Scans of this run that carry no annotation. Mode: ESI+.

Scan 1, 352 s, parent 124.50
58.0651 [37]
59.0483 [55]
65.0376 [37]
70.0642 [35]
77.0380 [58]
91.0535 [28]
100.0750 [48]
103.0523 [63]
118.0859 [100]
120.0792 [81]

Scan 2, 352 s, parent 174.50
69.0686 [9]
70.0639 [17]
77.0370 [9]
86.0951 [23]
103.0527 [24]
120.0804 [100]
121.0831 [14]
127.1228 [22]
133.0655 [10]
166.0869 [10]

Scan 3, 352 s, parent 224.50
149.0249 [63]
173.1310 [40]
177.0560 [31]
195.1252 [40]
202.1096 [34]
205.1600 [82]
210.0517 [34]
217.1054 [100]
219.1776 [32]
220.1843 [40]

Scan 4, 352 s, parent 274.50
85.0295 [4]
120.0844 [5]
121.0291 [5]
149.0253 [100]
150.0285 [13]
150.0791 [8]
205.0885 [8]
210.0523 [3]
213.0775 [4]
258.1148 [4]

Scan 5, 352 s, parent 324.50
110.0710 [30]
120.0805 [54]
158.0774 [28]
159.0898 [25]
166.0862 [91]
173.1288 [100]
180.0632 [79]
301.1458 [38]
302.2095 [36]
310.1286 [31]

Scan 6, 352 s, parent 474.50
221.0853 [18]
295.1012 [16]
341.0221 [28]
369.1244 [19]
429.0949 [33]
445.1243 [50]
446.1270 [30]
447.1225 [20]
471.2024 [100]
472.2065 [34]

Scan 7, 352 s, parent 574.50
551.2220 [44]
552.6044 [18]
554.1141 [16]
558.2332 [100]
559.2313 [35]
559.3067 [18]
560.2916 [16]
566.1736 [41]
567.1771 [23]
572.1782 [19]

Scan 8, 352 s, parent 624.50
221.0849 [12]
266.9975 [12]
281.0453 [13]
355.0672 [69]
356.0710 [19]
357.0712 [13]
610.1792 [100]
611.1857 [53]
612.1784 [44]
613.1619 [11]

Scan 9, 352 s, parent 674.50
241.9955 [28]
341.0141 [72]
355.0627 [35]
356.0743 [29]
429.0889 [100]
430.0903 [54]
431.0798 [63]
639.0518 [38]
657.2666 [46]
662.3038 [35]

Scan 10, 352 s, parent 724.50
129.1044 [34]
223.1076 [34]
511.2341 [44]
646.3158 [33]
708.3026 [63]
708.6277 [86]
708.9626 [78]
716.3029 [100]
720.4078 [46]
721.2979 [48]

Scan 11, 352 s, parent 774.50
751.3858 [26]
758.2316 [100]
758.4079 [36]
759.2243 [61]
759.2939 [46]
760.2208 [30]
760.2722 [28]
760.8881 [25]
761.2269 [99]
762.6343 [25]

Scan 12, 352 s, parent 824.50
802.3053 [100]
804.0853 [27]
805.2871 [34]
813.3865 [38]
814.3696 [31]
816.7391 [27]
817.9885 [31]
818.2584 [43]
820.2269 [23]
821.0246 [31]

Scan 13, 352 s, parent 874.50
112.8963 [43]
241.9990 [43]
646.4805 [50]
740.2758 [79]
851.3405 [85]
857.3298 [75]
868.3850 [38]
869.3392 [100]
870.3595 [81]
871.3047 [57]

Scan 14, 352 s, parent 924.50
611.2423 [12]
612.2397 [14]
740.2817 [100]
741.2710 [70]
742.2915 [18]
852.3160 [25]
853.2955 [13]
869.3447 [32]
870.3189 [50]
912.0470 [12]

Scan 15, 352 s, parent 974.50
740.2886 [9]
869.3446 [8]
871.3394 [7]
944.3632 [31]
945.3564 [20]
946.3471 [15]
966.3349 [100]
967.3418 [85]
968.3351 [25]
969.3418 [14]

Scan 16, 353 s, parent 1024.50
1004.2934 [62]
1004.3379 [49]
1005.2645 [100]
1005.4196 [41]
1007.3044 [23]
1009.3909 [41]
1010.2704 [25]
1011.3243 [38]
1022.2863 [51]
1022.7108 [52]

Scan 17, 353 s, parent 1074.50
1051.4839 [20]
1054.5320 [30]
1058.2428 [17]
1061.9502 [70]
1062.4443 [100]
1062.8320 [20]
1062.9534 [50]
1063.4659 [40]
1063.9265 [25]
1072.9241 [37]

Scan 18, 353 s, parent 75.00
53.0017 [19]
53.0385 [4]
55.0177 [8]
55.0539 [9]
56.0494 [19]
59.0494 [100]
60.0453 [10]
69.0436 [15]
70.0644 [11]
72.0790 [3]

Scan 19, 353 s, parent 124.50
58.0660 [61]
59.0501 [43]
65.0395 [24]
70.0662 [28]
77.0385 [55]
91.0554 [24]
100.0762 [37]
103.0537 [30]
118.0869 [100]
120.0818 [53]

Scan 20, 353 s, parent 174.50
69.0715 [8]
70.0660 [23]
86.0970 [25]
103.0553 [22]
105.0705 [9]
120.0822 [100]
121.0851 [14]
127.1246 [23]
133.0662 [11]
166.0884 [11]

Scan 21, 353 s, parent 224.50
149.0249 [80]
159.0748 [39]
160.0754 [23]
173.1295 [40]
195.1229 [41]
205.1596 [100]
211.1081 [32]
217.1040 [86]
219.1763 [30]
220.1827 [35]

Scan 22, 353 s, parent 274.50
85.0275 [6]
121.0262 [4]
129.0563 [4]
149.0222 [100]
150.0259 [10]
150.0748 [9]
205.0865 [10]
213.0751 [5]
258.1064 [4]
270.2760 [3]

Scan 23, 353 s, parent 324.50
110.0695 [100]
158.0812 [31]
159.0931 [38]
166.0854 [77]
173.1274 [87]
180.0705 [90]
197.9281 [36]
296.1494 [38]
302.2027 [45]
319.1348 [30]

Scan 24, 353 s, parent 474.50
147.0663 [38]
207.0338 [37]
221.0861 [28]
324.1511 [31]
341.0197 [65]
342.0217 [41]
429.0926 [42]
445.1195 [65]
471.2034 [100]
472.2044 [41]

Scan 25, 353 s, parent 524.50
147.0645 [16]
281.0495 [100]
282.0507 [21]
341.0256 [21]
415.0301 [24]
417.0310 [16]
503.1117 [38]
504.1143 [17]
505.1075 [16]
520.1401 [18]

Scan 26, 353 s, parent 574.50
221.0797 [28]
356.0648 [28]
550.2021 [18]
551.1978 [40]
558.2325 [100]
559.2340 [34]
560.2343 [31]
566.1818 [34]
567.1749 [36]
572.1818 [33]

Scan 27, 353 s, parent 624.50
221.0830 [23]
281.0554 [14]
355.0740 [74]
356.0767 [23]
357.0717 [26]
610.1823 [100]
611.1844 [77]
612.1781 [36]
613.1927 [23]
614.1996 [13]

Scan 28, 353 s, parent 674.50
221.0823 [31]
242.0016 [32]
267.0002 [31]
281.0500 [35]
341.0148 [69]
355.0779 [73]
429.0849 [100]
431.0912 [49]
663.2849 [92]
666.6394 [35]

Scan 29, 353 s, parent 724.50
129.1044 [20]
223.1084 [18]
696.3214 [14]
708.3032 [93]
708.6329 [100]
708.9670 [87]
709.3040 [48]
715.6213 [15]
715.9619 [49]
716.2917 [43]

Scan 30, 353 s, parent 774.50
505.1049 [35]
758.2371 [57]
758.4191 [83]
759.2897 [52]
759.4026 [100]
760.2240 [76]
760.2845 [38]
761.2380 [95]
762.3223 [67]
763.2135 [47]

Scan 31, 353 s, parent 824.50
114.8935 [31]
802.2932 [55]
802.4061 [48]
802.6362 [41]
803.2748 [100]
810.3686 [35]
814.3728 [56]
818.2311 [45]
819.2666 [84]
821.2872 [42]

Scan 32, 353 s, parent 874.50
304.7372 [35]
851.1716 [49]
853.2452 [33]
854.5906 [74]
861.4380 [100]
864.0292 [75]
866.7877 [33]
868.3101 [63]
869.3575 [50]
870.3068 [58]

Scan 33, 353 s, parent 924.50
611.2499 [26]
740.2956 [100]
741.2847 [80]
742.2816 [30]
852.3094 [27]
853.2981 [27]
869.3214 [82]
870.3288 [77]
872.3215 [26]
910.3267 [22]

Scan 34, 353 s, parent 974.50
927.3293 [3]
944.3657 [33]
945.3552 [14]
946.3463 [7]
947.3608 [3]
961.3713 [3]
966.3499 [100]
967.3422 [68]
968.3292 [26]
969.3414 [12]

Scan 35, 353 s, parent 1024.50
946.5500 [35]
1004.2863 [100]
1005.2918 [62]
1006.2803 [40]
1011.3063 [52]
1017.7673 [33]
1018.1184 [60]
1021.2642 [45]
1022.3082 [34]
1022.6862 [57]

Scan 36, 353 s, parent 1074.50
1053.3812 [10]
1056.7252 [10]
1061.9236 [100]
1062.1146 [11]
1062.4387 [99]
1062.9379 [47]
1063.4380 [28]
1063.9609 [10]
1065.2660 [12]
1072.9225 [24]

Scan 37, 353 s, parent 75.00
53.0001 [9]
55.0144 [4]
55.0527 [8]
56.0486 [19]
59.0485 [100]
60.0471 [6]
61.0295 [24]
65.0389 [4]
69.0438 [17]
70.0637 [15]

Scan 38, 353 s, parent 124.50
58.0658 [66]
59.0496 [34]
65.0391 [24]
70.0653 [29]
77.0387 [37]
91.0550 [30]
100.0770 [34]
103.0546 [28]
118.0880 [100]
120.0826 [43]

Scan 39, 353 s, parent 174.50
69.0689 [13]
70.0647 [29]
86.0964 [33]
103.0527 [24]
105.0682 [11]
120.0812 [100]
121.0839 [12]
127.1245 [27]
133.0654 [15]
166.0874 [8]

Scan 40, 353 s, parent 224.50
133.0923 [24]
149.0220 [80]
159.0680 [43]
160.0760 [100]
165.0563 [29]
177.1253 [23]
205.1570 [96]
206.1616 [29]
217.1042 [71]
218.1332 [35]

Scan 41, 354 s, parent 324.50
110.0688 [100]
120.0799 [26]
138.0665 [26]
158.0830 [26]
166.0849 [53]
173.1258 [80]
180.0614 [37]
180.0849 [24]
188.0703 [26]
301.1411 [39]

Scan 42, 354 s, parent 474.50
207.0299 [21]
295.1063 [22]
341.0202 [87]
369.1219 [32]
429.0868 [69]
430.0894 [22]
445.1219 [54]
446.1209 [28]
471.1981 [100]
472.2141 [25]

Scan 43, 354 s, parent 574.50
112.8959 [21]
221.0872 [34]
226.0247 [23]
324.1450 [30]
551.2143 [36]
553.2768 [16]
558.2322 [100]
559.2350 [34]
560.1542 [16]
566.1774 [56]

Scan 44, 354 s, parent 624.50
221.0846 [36]
355.0686 [92]
356.0709 [38]
357.0669 [31]
371.1042 [13]
610.1855 [100]
611.1823 [58]
612.1739 [52]
613.1882 [27]
614.1968 [21]

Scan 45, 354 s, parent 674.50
112.8947 [40]
207.0343 [41]
221.0835 [38]
226.0220 [36]
341.0186 [55]
355.0670 [63]
429.0916 [100]
430.0837 [44]
661.3138 [48]
663.2875 [79]

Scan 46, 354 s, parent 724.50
708.2971 [100]
708.6315 [61]
708.9660 [45]
709.3026 [21]
709.6408 [10]
715.6246 [24]
715.9595 [16]
716.2928 [20]
720.9464 [13]
721.2875 [15]

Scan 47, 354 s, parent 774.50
750.6377 [45]
758.2200 [100]
758.2963 [35]
758.4049 [63]
759.2323 [92]
759.2831 [39]
760.2282 [76]
760.3054 [33]
761.2304 [35]
762.4084 [39]

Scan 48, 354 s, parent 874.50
112.8981 [65]
242.0027 [62]
818.3681 [62]
854.3075 [100]
855.5601 [84]
856.2845 [73]
859.0803 [53]
864.3238 [95]
869.3295 [95]
870.3318 [42]

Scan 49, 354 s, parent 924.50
740.2848 [100]
741.2723 [63]
742.2789 [24]
852.3207 [20]
853.3001 [21]
869.3278 [59]
870.2988 [18]
870.3491 [23]
905.4737 [21]
909.3172 [28]

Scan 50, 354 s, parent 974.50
740.2800 [8]
869.3313 [9]
927.3527 [7]
944.3664 [38]
945.3717 [21]
946.3599 [5]
966.3488 [100]
967.3387 [73]
968.3320 [33]
969.3406 [9]

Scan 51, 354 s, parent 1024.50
979.3465 [25]
1004.3036 [100]
1005.2939 [52]
1006.2603 [29]
1010.2988 [82]
1011.2928 [29]
1011.4301 [22]
1020.2880 [29]
1022.5052 [47]
1022.8975 [29]

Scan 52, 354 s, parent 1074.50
1056.3191 [15]
1058.2689 [7]
1061.9431 [81]
1062.4507 [100]
1062.9451 [58]
1063.4508 [35]
1063.9285 [16]
1064.2164 [8]
1064.4503 [13]
1072.9369 [23]

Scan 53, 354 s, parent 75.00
53.0014 [8]
55.0548 [9]
56.0489 [17]
59.0497 [100]
60.0474 [9]
61.0364 [13]
65.0390 [6]
69.0455 [11]
70.0655 [10]
72.0819 [5]

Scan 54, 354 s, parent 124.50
58.0657 [81]
59.0499 [54]
65.0381 [29]
70.0656 [51]
77.0385 [49]
91.0532 [43]
100.0761 [54]
103.0535 [45]
118.0874 [100]
120.0813 [56]

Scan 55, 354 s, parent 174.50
69.0692 [15]
70.0648 [31]
77.0381 [10]
86.0969 [31]
103.0530 [30]
105.0692 [15]
120.0811 [100]
121.0843 [13]
127.1222 [29]
133.0651 [19]

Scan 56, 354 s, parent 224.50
115.0532 [15]
117.0555 [15]
132.0790 [19]
149.0225 [31]
159.0642 [21]
160.0743 [100]
161.0796 [17]
205.1577 [34]
217.1022 [23]
218.1252 [42]

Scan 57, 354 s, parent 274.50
57.0695 [4]
85.0270 [3]
120.0804 [3]
149.0228 [100]
150.0263 [13]
150.0755 [6]
205.0859 [7]
213.0757 [3]
219.1207 [3]
258.1119 [3]

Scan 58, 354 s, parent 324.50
110.0710 [100]
120.0809 [18]
156.0789 [18]
166.0870 [28]
173.1293 [38]
180.0639 [47]
210.0527 [18]
296.1492 [21]
301.1370 [31]
310.1266 [18]

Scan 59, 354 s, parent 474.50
147.0654 [41]
207.0305 [41]
221.0807 [43]
341.0157 [81]
342.0201 [27]
429.0893 [54]
445.1136 [66]
446.1207 [30]
471.1971 [100]
472.1976 [26]

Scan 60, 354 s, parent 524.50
147.0639 [19]
221.0868 [20]
281.0499 [100]
282.0479 [27]
326.9639 [20]
503.1080 [39]
504.1103 [20]
505.0930 [18]
509.1541 [20]
519.1364 [33]

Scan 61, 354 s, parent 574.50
112.8958 [20]
221.0834 [21]
226.0230 [20]
371.1104 [23]
535.1858 [22]
551.2145 [59]
558.2338 [100]
559.2341 [33]
559.2842 [19]
566.1985 [46]

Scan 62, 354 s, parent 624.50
221.0861 [15]
281.0549 [8]
355.0725 [47]
356.0723 [20]
357.0738 [14]
578.1242 [7]
610.1875 [100]
611.1850 [75]
612.1855 [37]
613.1833 [18]

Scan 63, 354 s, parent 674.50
112.8943 [19]
341.0117 [32]
355.0656 [47]
429.0890 [44]
430.0938 [45]
431.1018 [26]
661.3132 [100]
663.3031 [30]
664.2893 [28]
668.3544 [20]

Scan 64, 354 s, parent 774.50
758.2174 [100]
758.2914 [33]
758.3974 [36]
759.2485 [65]
760.2193 [67]
760.3414 [29]
760.9041 [33]
763.3368 [27]
769.3729 [33]
770.8583 [25]

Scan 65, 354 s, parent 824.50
802.2814 [46]
802.3236 [50]
802.4127 [38]
803.2809 [38]
814.3941 [77]
818.2030 [38]
818.2584 [46]
818.8898 [92]
820.4060 [100]
820.8227 [58]

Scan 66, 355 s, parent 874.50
112.8964 [38]
630.4772 [26]
728.4306 [34]
740.2826 [29]
784.3741 [36]
858.0127 [31]
858.3465 [28]
858.7864 [49]
866.2311 [31]
870.3395 [100]

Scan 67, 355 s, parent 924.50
611.2444 [30]
678.2350 [21]
740.2817 [100]
741.2766 [44]
869.3278 [72]
870.3351 [37]
871.3524 [21]
902.4668 [21]
909.3338 [47]
910.2889 [24]

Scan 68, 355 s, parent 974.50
740.2823 [5]
741.2911 [4]
944.3577 [20]
945.3492 [17]
946.3757 [7]
966.3380 [100]
967.3405 [73]
967.6080 [4]
968.3319 [35]
969.3658 [5]

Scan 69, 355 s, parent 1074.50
1050.8356 [10]
1061.9376 [92]
1062.4584 [100]
1062.9457 [55]
1063.4414 [17]
1063.5018 [7]
1063.9364 [8]
1063.9640 [12]
1071.4950 [7]
1072.9127 [16]

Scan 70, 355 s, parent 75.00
53.0018 [14]
55.0526 [4]
56.0488 [7]
58.0306 [6]
59.0489 [100]
60.0479 [15]
61.0269 [7]
61.0399 [7]
69.0435 [9]
70.0639 [11]

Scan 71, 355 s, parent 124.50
58.0657 [40]
59.0501 [35]
65.0386 [19]
70.0649 [26]
77.0394 [21]
100.0756 [22]
103.0550 [22]
116.0712 [17]
118.0861 [100]
120.0801 [36]

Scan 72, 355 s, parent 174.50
70.0647 [35]
86.0959 [39]
103.0519 [18]
105.0685 [15]
112.0754 [12]
120.0800 [100]
121.0826 [16]
127.1225 [39]
133.0641 [25]
158.0793 [13]

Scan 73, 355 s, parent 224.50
115.0545 [12]
117.0598 [10]
132.0791 [14]
149.0223 [14]
159.0669 [10]
160.0751 [100]
161.0757 [19]
205.1567 [22]
217.1038 [15]
218.1281 [38]

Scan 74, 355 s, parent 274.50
57.0702 [4]
121.0307 [4]
149.0247 [100]
150.0276 [15]
150.0785 [7]
205.0877 [11]
213.0780 [6]
252.1631 [4]
258.1108 [4]
270.2815 [4]

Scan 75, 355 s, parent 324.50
110.0719 [100]
120.0813 [19]
156.0764 [23]
159.0927 [17]
166.0903 [19]
173.1296 [47]
180.0667 [36]
296.1526 [20]
297.1544 [18]
307.1283 [16]

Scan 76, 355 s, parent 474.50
207.0340 [32]
221.0842 [32]
341.0190 [57]
369.1203 [32]
429.0917 [47]
445.1259 [100]
446.1251 [61]
447.1142 [42]
471.1987 [96]
472.1988 [47]

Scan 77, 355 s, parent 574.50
221.0864 [25]
223.0808 [19]
550.2138 [16]
551.2278 [55]
552.2030 [22]
553.2259 [16]
558.2344 [100]
559.2515 [47]
560.2872 [19]
566.1760 [43]

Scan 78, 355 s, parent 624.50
221.0827 [16]
281.0480 [12]
355.0695 [66]
356.0740 [21]
357.0658 [11]
610.1796 [100]
611.1810 [61]
612.1816 [40]
613.1761 [13]
614.1860 [9]

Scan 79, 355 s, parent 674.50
112.8952 [20]
341.0207 [42]
355.0700 [45]
356.0736 [18]
429.0899 [68]
430.0817 [34]
431.0830 [58]
432.0791 [30]
661.3135 [100]
669.2974 [25]

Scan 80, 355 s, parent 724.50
708.2931 [100]
708.6265 [92]
708.9575 [52]
709.2925 [33]
715.6227 [21]
715.9571 [32]
716.2913 [27]
721.9655 [15]
722.3047 [19]
722.9581 [15]

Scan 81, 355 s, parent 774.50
241.9961 [40]
757.5720 [46]
758.2211 [97]
758.2828 [60]
758.4476 [40]
759.2096 [50]
759.2604 [53]
760.2201 [100]
760.6692 [60]
761.2255 [67]

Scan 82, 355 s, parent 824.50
112.8978 [35]
634.5501 [47]
789.2448 [40]
802.2914 [57]
804.1025 [70]
804.4018 [100]
804.7293 [33]
807.4392 [40]
808.9051 [33]
818.3956 [34]

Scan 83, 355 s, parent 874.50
112.8935 [54]
748.3911 [46]
854.9736 [49]
858.9271 [37]
862.3188 [74]
864.5970 [41]
866.0801 [41]
869.3499 [62]
870.3364 [100]
872.8218 [91]

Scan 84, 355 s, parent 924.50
740.2805 [100]
741.2747 [83]
742.2764 [34]
852.3040 [36]
853.2966 [30]
869.3167 [92]
870.3192 [70]
871.3086 [23]
907.2612 [20]
912.3446 [24]

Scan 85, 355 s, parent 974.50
927.3306 [5]
944.3578 [35]
945.3605 [26]
958.4607 [5]
961.3853 [6]
966.3364 [100]
967.3406 [83]
968.3329 [20]
968.3907 [7]
969.3722 [6]

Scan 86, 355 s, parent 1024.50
1000.8160 [36]
1004.2913 [100]
1004.3419 [28]
1005.2779 [96]
1006.2534 [28]
1007.2776 [51]
1010.2990 [41]
1011.3066 [47]
1011.7377 [28]
1012.9914 [32]

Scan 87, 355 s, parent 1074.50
1051.3210 [13]
1058.9304 [25]
1061.9363 [98]
1062.4415 [100]
1062.9410 [61]
1063.4648 [35]
1063.9242 [18]
1065.2268 [10]
1071.9014 [14]
1072.9375 [26]

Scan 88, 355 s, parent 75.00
51.0230 [5]
53.0024 [15]
55.0536 [6]
56.0511 [12]
59.0073 [5]
59.0506 [100]
60.0465 [9]
61.0324 [12]
69.0460 [13]
70.0659 [13]

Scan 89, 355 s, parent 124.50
58.0647 [59]
59.0487 [42]
65.0371 [17]
70.0648 [28]
77.0382 [29]
91.0531 [16]
103.0524 [18]
118.0851 [100]
120.0783 [32]
121.0274 [17]

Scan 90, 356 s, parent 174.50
69.0687 [17]
70.0648 [43]
86.0959 [41]
103.0530 [24]
105.0684 [23]
120.0801 [100]
121.0837 [12]
127.1226 [37]
133.0643 [30]
166.0852 [11]

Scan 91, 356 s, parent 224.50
115.0552 [12]
117.0583 [11]
132.0811 [9]
149.0242 [8]
159.0666 [8]
160.0762 [100]
161.0782 [12]
205.1595 [12]
217.1046 [7]
218.1300 [35]

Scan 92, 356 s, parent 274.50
85.0286 [4]
129.0555 [4]
149.0238 [100]
150.0258 [11]
150.0788 [7]
193.0791 [3]
205.0848 [5]
213.0753 [6]
252.1574 [4]
258.1100 [4]

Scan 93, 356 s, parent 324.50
110.0698 [100]
156.0761 [22]
158.0829 [23]
166.0834 [25]
173.1292 [39]
180.0632 [48]
195.0799 [17]
296.1499 [28]
301.1389 [16]
302.2114 [22]

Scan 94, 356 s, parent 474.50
221.0873 [40]
295.1076 [27]
341.0192 [98]
342.0189 [40]
429.0931 [53]
430.0946 [34]
445.1249 [77]
446.1253 [54]
471.2038 [100]
472.2054 [38]

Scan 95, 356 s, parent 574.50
221.0834 [28]
370.1233 [24]
551.2249 [26]
552.1848 [30]
553.2681 [17]
554.2797 [19]
558.2359 [100]
559.2381 [40]
566.1843 [63]
567.1776 [19]

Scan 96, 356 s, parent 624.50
221.0840 [28]
267.0002 [26]
281.0487 [34]
355.0677 [79]
356.0674 [29]
357.0654 [15]
610.1846 [100]
611.1812 [74]
612.1875 [37]
614.1744 [16]

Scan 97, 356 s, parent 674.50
221.0835 [36]
341.0138 [54]
342.0186 [47]
343.0186 [23]
355.0619 [40]
429.0930 [52]
430.0916 [42]
431.0904 [36]
661.3220 [100]
662.3213 [26]

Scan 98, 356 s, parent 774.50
754.2717 [54]
758.2330 [77]
759.2177 [46]
759.2869 [49]
759.4623 [29]
760.2183 [100]
761.2347 [42]
762.2319 [51]
762.3123 [51]
763.3376 [33]

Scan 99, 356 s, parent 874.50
274.0856 [43]
740.2795 [52]
794.3670 [39]
850.7793 [40]
851.9083 [100]
857.0106 [40]
862.3580 [40]
869.3248 [76]
870.3351 [40]
871.9330 [71]

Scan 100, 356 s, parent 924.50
740.2886 [100]
741.2803 [57]
852.2924 [20]
869.3322 [90]
870.3217 [60]
871.3219 [18]
908.2653 [24]
909.2714 [21]
910.3149 [22]
911.4019 [24]

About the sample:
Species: Homo sapiens
Acquired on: TripleTOF 5600+
Study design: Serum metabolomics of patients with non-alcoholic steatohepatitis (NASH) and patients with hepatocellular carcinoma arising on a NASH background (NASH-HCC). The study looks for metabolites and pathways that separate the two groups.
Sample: material: serum; clinical group: NASH without carcinoma; method: SWATH positive mode
Study: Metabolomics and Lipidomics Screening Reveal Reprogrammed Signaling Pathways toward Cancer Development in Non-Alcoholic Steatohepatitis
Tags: NASH, HCC, Cancer, Metabolomics
